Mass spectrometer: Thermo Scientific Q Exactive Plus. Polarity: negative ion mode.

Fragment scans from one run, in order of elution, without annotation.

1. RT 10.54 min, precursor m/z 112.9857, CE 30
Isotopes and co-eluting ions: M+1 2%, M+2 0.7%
111.0571 [77.2],
93.7432 [95.1],
89.6720 [79.2],
70.9635 [100.0]

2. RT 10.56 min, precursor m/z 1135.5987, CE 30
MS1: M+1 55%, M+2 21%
1041.0631 [88.5],
611.4560 [80.4],
506.4419 [77.3],
374.9828 [90.7],
348.8521 [82.8],
328.7390 [74.8],
303.3625 [100.0],
192.9995 [85.3],
180.0826 [81.6],
105.8743 [73.4],
83.8693 [81.8]

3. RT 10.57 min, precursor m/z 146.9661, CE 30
123.9466 [3.9],
102.9487 [16.0],
87.9251 [6.1],
61.9883 [100.0],
58.9590 [2.8]

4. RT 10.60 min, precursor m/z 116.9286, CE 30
97.4424 [54.9],
97.4364 [47.9],
68.1218 [100.0],
68.1177 [65.7],
59.2204 [22.4],
54.6438 [25.5]

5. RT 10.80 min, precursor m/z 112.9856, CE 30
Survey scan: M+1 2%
109.7378 [100.0],
50.9202 [84.9]

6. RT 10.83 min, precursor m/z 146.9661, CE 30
146.9664 [1.3],
123.9466 [2.8],
102.9485 [10.9],
87.9250 [4.2],
84.8725 [1.4],
71.0459 [1.2],
69.0406 [3.9],
61.9883 [100.0],
58.9588 [1.9]

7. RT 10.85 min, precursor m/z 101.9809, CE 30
97.7750 [81.3],
73.0090 [85.1],
70.6150 [100.0],
68.4863 [90.4],
57.6164 [72.6],
54.5597 [75.0],
53.4179 [84.7],
50.8712 [79.0]

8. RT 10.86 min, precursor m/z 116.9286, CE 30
82.9568 [92.0],
79.2964 [91.7],
77.9984 [91.4],
69.5052 [100.0],
67.0089 [81.5],
65.1159 [97.9],
62.6320 [87.9],
61.4571 [82.5],
58.8736 [86.6]

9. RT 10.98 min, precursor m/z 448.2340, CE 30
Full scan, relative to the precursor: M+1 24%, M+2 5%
426.7309 [3.6],
343.2992 [3.2],
333.2049 [18.5],
331.1908 [10.7],
84.0089 [100.0]

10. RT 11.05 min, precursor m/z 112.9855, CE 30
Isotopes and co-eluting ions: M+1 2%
98.0275 [97.8],
96.6873 [100.0],
86.3565 [89.4],
77.9896 [89.8],
56.8078 [89.7]

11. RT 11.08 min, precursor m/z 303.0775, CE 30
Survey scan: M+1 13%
303.0775 [100.0],
288.0549 [7.2],
287.0490 [3.2],
244.0632 [3.8],
244.0238 [2.7],
243.0593 [2.8],
209.8274 [2.3],
201.0453 [3.1],
198.0068 [3.3],
166.0170 [3.5],
165.0153 [4.1],
164.0113 [3.2],
153.0079 [3.5],
121.0901 [2.4],
96.9602 [4.3]

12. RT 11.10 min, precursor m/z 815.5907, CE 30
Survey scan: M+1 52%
815.5909 [2.2],
408.2832 [13.9],
407.2799 [100.0],
363.2906 [1.1]

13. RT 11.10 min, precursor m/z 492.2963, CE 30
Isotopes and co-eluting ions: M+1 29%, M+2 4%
408.2795 [1.6],
407.2795 [5.3],
84.0090 [100.0],
61.9883 [90.9]

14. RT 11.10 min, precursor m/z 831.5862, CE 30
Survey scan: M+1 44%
831.5872 [7.6],
771.4212 [1.3],
558.7600 [1.3],
468.4098 [1.6],
424.2785 [14.0],
423.2748 [100.0],
422.2616 [2.1],
408.2839 [12.3],
407.2798 [68.9],
233.1098 [1.2],
79.9286 [1.3],
67.9765 [8.5]

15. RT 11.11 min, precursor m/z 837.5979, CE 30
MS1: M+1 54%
837.5974 [100.0],
447.2727 [3.0],
429.2626 [4.0],
427.2470 [2.9],
408.2839 [14.3],
407.2799 [97.9],
363.2899 [3.7],
343.2631 [2.1],
325.2541 [1.6],
93.0648 [5.8],
93.0585 [1.1]

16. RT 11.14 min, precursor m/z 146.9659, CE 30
127.9912 [1.3],
102.9487 [4.1],
87.9250 [2.2],
61.9883 [100.0]

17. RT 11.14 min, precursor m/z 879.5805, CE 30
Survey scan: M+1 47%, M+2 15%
472.2460 [19.8],
471.2415 [100.0],
471.1902 [1.2],
195.9223 [1.9],
96.9600 [14.5]

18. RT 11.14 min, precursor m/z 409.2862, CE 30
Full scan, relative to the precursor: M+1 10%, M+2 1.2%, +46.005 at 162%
409.2859 [100.0],
365.2968 [1.5],
363.2842 [0.5],
347.2867 [0.7],
345.2707 [1.9],
343.2599 [0.7],
327.2603 [1.0]

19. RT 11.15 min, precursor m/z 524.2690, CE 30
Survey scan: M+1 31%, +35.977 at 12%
524.2682 [100.0],
485.6685 [2.0],
462.2663 [3.8],
436.5054 [1.9],
407.2806 [7.7],
390.9646 [2.0],
213.9617 [1.6],
152.9942 [3.4],
87.8934 [1.8]

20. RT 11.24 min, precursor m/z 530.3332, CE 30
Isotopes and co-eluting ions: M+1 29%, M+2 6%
379.6427 [2.3],
356.6346 [2.7],
345.5196 [2.5],
265.6941 [2.9],
83.8903 [2.5],
61.9883 [100.0]

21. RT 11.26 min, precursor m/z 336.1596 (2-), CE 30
566.9778 [1.2],
498.2932 [2.0],
497.2932 [8.4],
479.2834 [4.1],
463.2861 [2.8],
336.1592 [100.0],
311.1328 [2.3],
190.9270 [1.3],
113.0241 [4.0],
112.0164 [5.5],
97.4410 [1.7],
96.9599 [26.7],
87.0084 [2.4],
85.0293 [6.6],
75.0087 [12.9],
73.0294 [1.4],
72.9931 [1.9],
71.0137 [2.0],
68.3848 [5.1],
68.3807 [1.3],
64.9086 [1.1],
59.0137 [2.1]

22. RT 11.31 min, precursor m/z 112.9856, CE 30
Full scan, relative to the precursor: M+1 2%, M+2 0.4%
105.0591 [57.6],
97.4395 [100.0],
90.1062 [59.8]

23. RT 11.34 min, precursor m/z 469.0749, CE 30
469.0783 [10.4],
423.2747 [16.0],
402.0902 [8.2],
401.1415 [3.0],
401.0873 [90.9],
401.0336 [2.3],
379.0451 [7.6],
357.0608 [12.9],
353.0639 [3.0],
314.0747 [3.6],
313.0717 [56.5],
270.8705 [1.7],
225.0557 [13.5],
181.0656 [7.9],
134.0681 [1.4],
128.8795 [1.5],
122.0323 [1.8],
121.0293 [100.0],
102.1252 [1.4],
100.8788 [1.5],
96.9599 [18.5],
71.9753 [1.5]

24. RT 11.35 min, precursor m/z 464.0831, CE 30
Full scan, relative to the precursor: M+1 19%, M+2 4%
420.1906 [15.8],
401.0870 [5.9],
376.2047 [7.4],
348.1726 [8.3],
332.1378 [3.0],
313.0726 [3.2],
253.1356 [13.3],
166.1564 [2.8],
121.0293 [6.9],
96.9599 [8.8],
61.9883 [100.0],
53.9233 [2.5]

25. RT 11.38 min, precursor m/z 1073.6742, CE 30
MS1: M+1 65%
537.3264 [11.5],
536.3229 [100.0],
518.3134 [1.9],
492.3349 [3.2],
408.2826 [1.3],
407.2803 [15.7],
146.0462 [1.8],
128.0352 [16.5],
102.0561 [4.4]

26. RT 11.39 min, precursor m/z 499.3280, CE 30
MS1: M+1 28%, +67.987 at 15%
499.3307 [100.0],
375.1255 [56.9],
223.0379 [23.4],
163.0756 [20.4],
98.9640 [19.5],
96.9594 [18.2],
77.8704 [17.1],
61.9882 [16.7]

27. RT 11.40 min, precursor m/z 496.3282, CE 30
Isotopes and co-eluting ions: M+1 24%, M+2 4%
496.3324 [100.0],
450.3220 [69.5],
365.3159 [10.5],
345.2238 [10.1],
183.1066 [9.8],
60.9294 [7.8],
54.0733 [8.5]

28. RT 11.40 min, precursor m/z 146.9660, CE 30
123.9463 [3.3],
118.1529 [1.6],
105.9353 [1.8],
102.9486 [16.2],
90.9333 [1.8],
87.9251 [7.0],
61.9883 [100.0],
58.9589 [2.6]

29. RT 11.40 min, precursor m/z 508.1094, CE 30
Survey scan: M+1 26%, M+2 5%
438.0257 [3.2],
392.9343 [2.5],
379.0435 [7.1],
246.0066 [2.4],
212.9211 [2.5],
203.7907 [2.4],
165.2077 [2.3],
96.9599 [3.9],
84.0090 [4.7],
67.9817 [15.4],
61.9883 [100.0],
51.0232 [2.2]

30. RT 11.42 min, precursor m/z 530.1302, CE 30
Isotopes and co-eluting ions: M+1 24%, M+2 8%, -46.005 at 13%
445.2583 [18.8],
282.2547 [12.8],
267.1887 [14.3],
124.0042 [12.9],
96.9598 [16.4],
84.0089 [100.0],
81.1152 [12.3],
61.9884 [30.4]

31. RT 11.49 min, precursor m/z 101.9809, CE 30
75.1241 [78.1],
70.6217 [77.7],
70.6179 [100.0],
64.5702 [81.1],
60.6524 [85.4],
59.4590 [68.9],
56.5455 [79.6],
52.8457 [81.0]

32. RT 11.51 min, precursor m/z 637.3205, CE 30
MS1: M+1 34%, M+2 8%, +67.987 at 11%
637.3214 [64.3],
592.3187 [16.1],
591.3148 [100.0],
570.3348 [3.9],
569.4180 [2.0],
569.3325 [30.1],
473.2531 [2.2],
455.2421 [3.8],
430.2665 [6.1],
429.2616 [49.4],
412.2545 [2.2],
411.3002 [2.0],
411.2508 [24.3],
409.2385 [3.2],
389.2689 [8.6],
152.9953 [1.9],
113.0244 [4.5],
101.0240 [3.9],
89.0245 [3.6],
78.9589 [1.9],
71.0136 [4.2],
59.0137 [4.2]

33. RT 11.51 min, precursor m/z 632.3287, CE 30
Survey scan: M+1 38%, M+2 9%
632.3315 [2.1],
569.3325 [2.0],
97.4397 [2.1],
61.9883 [100.0]

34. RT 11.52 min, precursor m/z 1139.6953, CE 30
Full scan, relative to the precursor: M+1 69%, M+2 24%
570.3369 [10.2],
569.3326 [100.0],
407.2800 [1.2],
389.2693 [4.8],
119.0349 [1.0],
101.0242 [1.4],
89.0242 [1.4]

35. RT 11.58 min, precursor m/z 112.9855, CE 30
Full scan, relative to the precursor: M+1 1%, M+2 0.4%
83.5047 [89.5],
65.4076 [89.6],
56.0131 [91.5],
55.2851 [100.0],
53.4167 [89.8]

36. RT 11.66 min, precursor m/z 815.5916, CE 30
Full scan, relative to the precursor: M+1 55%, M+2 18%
815.5860 [4.3],
706.1182 [1.1],
539.2654 [1.1],
464.1474 [1.0],
408.2832 [13.3],
407.2798 [100.0],
343.2646 [1.2],
209.2218 [1.1],
75.0804 [1.0]

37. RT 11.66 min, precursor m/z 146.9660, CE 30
123.9463 [4.0],
103.9204 [1.3],
102.9486 [18.4],
90.9334 [2.5],
87.9250 [7.6],
68.9373 [1.5],
61.9883 [100.0],
58.9589 [3.5]

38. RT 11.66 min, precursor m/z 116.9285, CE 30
103.1292 [14.5],
97.4397 [65.1],
83.9847 [15.2],
82.1943 [19.6],
67.8985 [100.0]

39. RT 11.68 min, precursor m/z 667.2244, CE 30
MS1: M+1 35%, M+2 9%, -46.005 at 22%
649.3487 [17.3],
518.3126 [8.6],
468.3402 [7.6],
427.0440 [7.6],
407.2726 [7.0],
274.8603 [7.7],
259.0760 [31.3],
241.0658 [20.6],
221.8312 [6.5],
219.8976 [7.1],
215.0859 [8.1],
167.0832 [8.7],
157.9771 [7.4],
148.0438 [50.4],
128.0351 [100.0],
121.0298 [12.9],
68.0952 [14.5],
68.0912 [28.8]

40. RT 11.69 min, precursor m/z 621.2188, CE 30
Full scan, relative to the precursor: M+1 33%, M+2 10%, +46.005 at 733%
621.2158 [51.5],
612.3544 [3.6],
559.2891 [5.3],
453.0303 [3.6],
433.9451 [3.8],
321.1461 [8.9],
313.0704 [4.2],
259.1455 [4.5],
255.1502 [7.1],
140.0713 [3.5],
134.0606 [3.4],
127.8816 [3.7],
124.0767 [6.1],
121.0294 [100.0],
84.0532 [2.8],
78.9588 [4.1],
59.0139 [3.7]

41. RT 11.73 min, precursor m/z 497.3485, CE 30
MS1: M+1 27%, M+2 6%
497.3510 [100.0],
167.1362 [11.1],
138.9288 [11.3],
96.9594 [13.6],
94.9053 [12.2],
89.0242 [35.9],
85.9786 [13.0],
81.0731 [14.5],
74.8975 [11.9]

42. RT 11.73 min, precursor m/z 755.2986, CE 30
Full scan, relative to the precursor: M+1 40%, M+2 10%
461.9232 [14.2],
436.0028 [14.5],
184.0482 [13.2],
121.0294 [45.0],
98.9856 [14.5],
67.9511 [100.0]

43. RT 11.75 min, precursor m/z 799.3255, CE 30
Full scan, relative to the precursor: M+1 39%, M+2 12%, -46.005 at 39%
525.6942 [57.2],
446.7065 [52.6],
387.7405 [43.5],
224.0524 [50.1],
191.1462 [45.2],
121.0293 [100.0],
114.0724 [42.1]

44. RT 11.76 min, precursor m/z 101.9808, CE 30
90.1793 [99.5],
80.9381 [82.6],
74.7396 [86.1],
61.2360 [94.8],
59.3978 [100.0],
56.6768 [95.9]

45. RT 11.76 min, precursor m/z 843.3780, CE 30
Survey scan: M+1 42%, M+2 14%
772.6938 [100.0],
591.0405 [57.8],
473.0818 [59.9],
203.2025 [60.0],
121.0300 [62.4],
82.9639 [48.6],
62.0784 [57.0],
62.0119 [51.0]

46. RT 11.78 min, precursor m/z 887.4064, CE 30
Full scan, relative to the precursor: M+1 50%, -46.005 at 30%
650.0274 [78.2],
623.7275 [87.5],
488.1932 [75.3],
475.9341 [74.1],
124.8614 [71.6],
121.0295 [100.0],
99.0664 [66.5]

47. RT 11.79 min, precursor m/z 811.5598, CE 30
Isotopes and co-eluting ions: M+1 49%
811.5591 [1.9],
709.2646 [1.2],
406.2681 [14.9],
405.3194 [2.2],
405.2641 [100.0],
313.0702 [1.7],
209.0451 [2.2],
165.0195 [1.5],
121.0292 [10.9],
115.8759 [1.0]

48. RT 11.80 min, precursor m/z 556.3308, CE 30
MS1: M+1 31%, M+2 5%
556.3306 [100.0],
61.9288 [0.7]

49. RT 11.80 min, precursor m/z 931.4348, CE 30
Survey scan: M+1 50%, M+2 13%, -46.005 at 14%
772.8521 [14.7],
636.6597 [12.9],
582.7956 [14.7],
157.0035 [15.9],
140.1498 [12.6],
135.1230 [11.9],
121.0292 [24.6],
67.8915 [100.0]

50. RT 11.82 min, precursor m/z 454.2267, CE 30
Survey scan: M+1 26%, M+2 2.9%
454.2266 [100.0],
426.2936 [0.9],
409.2812 [0.7],
408.2786 [16.7],
407.2742 [1.1],
406.2682 [1.6],
394.0616 [0.6],
291.1468 [1.6],
290.1431 [28.2],
239.8822 [0.7],
225.8790 [0.5],
216.1271 [0.5],
163.0777 [0.5],
124.0073 [1.0],
106.9808 [1.4],
80.9650 [0.6],
79.9573 [1.5]

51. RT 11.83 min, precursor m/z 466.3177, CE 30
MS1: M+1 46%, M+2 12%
466.3113 [100.0],
447.4360 [6.0],
310.6837 [5.1],
123.9248 [5.0],
98.9559 [5.0],
96.9599 [34.8]

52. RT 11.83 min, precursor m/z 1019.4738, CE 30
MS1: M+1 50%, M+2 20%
955.0851 [57.1],
772.3606 [100.0],
693.8870 [55.6],
486.9677 [50.7],
94.8965 [50.5]

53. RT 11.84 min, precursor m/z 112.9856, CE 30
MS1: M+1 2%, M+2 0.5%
86.1047 [100.0],
51.2030 [97.3],
50.0304 [94.6]

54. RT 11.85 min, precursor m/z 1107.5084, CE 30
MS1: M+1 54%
876.3364 [97.7],
749.6774 [100.0],
715.8032 [98.2],
712.4932 [85.2],
367.4264 [89.8],
273.2625 [86.6],
137.8853 [90.6],
120.8704 [80.2]

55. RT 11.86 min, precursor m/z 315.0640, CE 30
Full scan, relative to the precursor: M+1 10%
300.8901 [6.0],
295.0569 [6.7],
275.0512 [61.2],
255.0451 [62.4],
235.0385 [85.1],
215.0321 [90.4],
195.0260 [100.0],
175.0196 [51.6],
171.0429 [11.1],
155.0138 [7.1],
151.0363 [64.1],
144.1692 [5.6],
131.0301 [14.7],
94.8659 [4.9]

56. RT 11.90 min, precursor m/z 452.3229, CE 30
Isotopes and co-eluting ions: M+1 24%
452.3265 [11.4],
425.2895 [5.1],
407.2791 [44.5],
406.3211 [6.2],
406.2678 [100.0],
405.2635 [5.5],
402.2870 [3.5],
394.1634 [3.3],
362.2913 [6.5],
309.2079 [13.0],
263.1641 [3.4],
247.2068 [4.5],
197.7805 [3.6],
81.0652 [3.0]

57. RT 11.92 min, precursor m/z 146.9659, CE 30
123.9462 [6.7],
115.9440 [1.5],
105.9359 [2.7],
102.9487 [31.8],
90.9333 [3.1],
87.9253 [12.6],
85.0822 [1.2],
73.0451 [1.2],
67.9591 [3.3],
67.9551 [6.1],
63.9827 [1.2],
61.9883 [100.0],
58.9588 [3.7],
56.9957 [2.1],
50.0498 [1.3]

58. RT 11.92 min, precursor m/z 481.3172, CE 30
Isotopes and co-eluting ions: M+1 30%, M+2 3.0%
481.3126 [100.0],
427.2487 [6.0],
391.2835 [7.8],
298.8231 [5.1],
269.8090 [6.6],
96.9598 [14.4],
67.9539 [22.2],
61.9882 [18.1],
60.9106 [4.8]

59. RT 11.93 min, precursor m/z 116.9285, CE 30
109.7584 [88.8],
109.4768 [95.5],
78.2393 [72.1],
67.3944 [83.8],
65.9233 [74.2],
65.3712 [86.4],
57.1744 [91.6],
52.1864 [100.0]

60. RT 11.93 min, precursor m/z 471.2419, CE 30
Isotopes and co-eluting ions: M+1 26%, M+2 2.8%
471.2412 [100.0],
96.9599 [37.5]

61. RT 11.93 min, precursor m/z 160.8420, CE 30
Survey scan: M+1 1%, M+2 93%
160.8418 [100.0],
157.1942 [2.8],
73.0292 [9.3],
70.0098 [3.6],
69.9199 [2.5],
59.0139 [2.8]

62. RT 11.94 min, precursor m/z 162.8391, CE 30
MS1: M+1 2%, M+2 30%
162.8389 [100.0],
97.4395 [3.8],
88.2485 [2.2],
87.7999 [2.7],
72.8448 [2.4],
61.9881 [3.3],
59.4045 [2.9],
52.7600 [2.9]

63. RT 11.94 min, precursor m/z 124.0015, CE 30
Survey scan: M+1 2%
98.3895 [81.2],
97.1519 [100.0],
91.0061 [75.7],
65.4186 [70.8]
